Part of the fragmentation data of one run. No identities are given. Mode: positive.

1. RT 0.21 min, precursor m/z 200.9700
m/e | Height
:-: | :-:
84.9598 | 423
102.9703 | 90
116.9882 | 27
120.9809 | 33
134.9989 | 254
144.9833 | 24
153.0096 | 116
162.9939 | 256
163.9948 | 23
172.9782 | 93
190.9529 | 23
190.9888 | 999
191.9898 | 99
200.9730 | 184

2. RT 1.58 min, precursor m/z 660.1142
m/e | Height
:-: | :-:
238.0393 | 104
246.0082 | 46
256.0498 | 70
264.0182 | 913
265.0217 | 39
282.0287 | 999
283.0327 | 63
453.0614 | 887
454.0641 | 64
471.0752 | 70

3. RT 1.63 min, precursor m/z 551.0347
m/e | Height
:-: | :-:
61.9176 | 34
74.0778 | 41
92.0285 | 44
101.8759 | 36
110.9267 | 35
238.0398 | 65
264.0184 | 732
282.0287 | 999
283.0358 | 48
453.0610 | 644
454.0691 | 48
548.9367 | 42

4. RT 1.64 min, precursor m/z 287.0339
m/e | Height
:-: | :-:
63.9213 | 45
72.0811 | 46
86.0969 | 67
103.9077 | 49
115.0650 | 50
121.0171 | 48
122.0493 | 47
236.0232 | 68
238.0391 | 284
244.0090 | 109
256.0493 | 75
262.0186 | 302
264.0184 | 680
282.0290 | 999

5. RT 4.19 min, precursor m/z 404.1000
m/e | Height
:-: | :-:
228.0480 | 999
229.0513 | 228
256.0427 | 32
274.0533 | 203
275.0563 | 37
404.0986 | 36

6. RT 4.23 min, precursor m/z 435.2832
m/e | Height
:-: | :-:
63.0324 | 49
171.0096 | 53
240.2957 | 68
269.1478 | 999
343.6956 | 69
435.2848 | 916

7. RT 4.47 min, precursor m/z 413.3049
m/e | Height
:-: | :-:
81.0702 | 755
95.0858 | 501
105.0702 | 285
107.0858 | 527
133.1017 | 316
135.1175 | 299
145.1013 | 282
147.1171 | 271
159.1175 | 999
161.1326 | 592
173.1324 | 260
227.1802 | 618
255.2114 | 261
395.2955 | 297

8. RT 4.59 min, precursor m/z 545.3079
m/e | Height
:-: | :-:
70.0652 | 60
74.0603 | 135
86.0967 | 140
164.1858 | 75
233.1512 | 94
545.3054 | 999

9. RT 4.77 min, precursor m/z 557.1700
m/e | Height
:-: | :-:
86.0966 | 55
127.0391 | 29
134.1492 | 28
140.1049 | 22
145.0280 | 265
169.0500 | 216
177.0549 | 999
298.0479 | 24

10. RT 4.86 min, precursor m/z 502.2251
m/e | Height
:-: | :-:
81.8712 | 44
86.8957 | 39
148.0041 | 41
228.0482 | 59
253.9011 | 40
344.2632 | 46
461.2001 | 179
479.2091 | 999
480.2159 | 83

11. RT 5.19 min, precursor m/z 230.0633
m/e | Height
:-: | :-:
70.0654 | 13
75.8909 | 16
84.9599 | 348
102.9706 | 32
164.9165 | 24
174.9004 | 78
192.9109 | 312
199.0160 | 17
202.0323 | 158
210.9212 | 163
220.9067 | 27
230.0639 | 999

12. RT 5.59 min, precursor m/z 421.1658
m/e | Height
:-: | :-:
89.0173 | 32
120.0351 | 36
136.9312 | 174
154.9416 | 305
172.9523 | 729
190.9629 | 236
210.9676 | 295
228.9792 | 336
246.9905 | 52
267.1421 | 41
327.1980 | 34
365.1428 | 55
403.1506 | 40
421.1669 | 999

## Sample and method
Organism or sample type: Mus musculus
Mass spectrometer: Q Exactive
Preparation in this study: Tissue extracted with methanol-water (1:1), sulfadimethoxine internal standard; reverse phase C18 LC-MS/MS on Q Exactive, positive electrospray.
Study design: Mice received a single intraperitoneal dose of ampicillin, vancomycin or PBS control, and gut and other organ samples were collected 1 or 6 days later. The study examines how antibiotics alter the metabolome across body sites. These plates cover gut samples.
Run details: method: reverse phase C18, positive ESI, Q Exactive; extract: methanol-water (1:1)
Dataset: ABX 3D Mouse Plates 1-16
Repository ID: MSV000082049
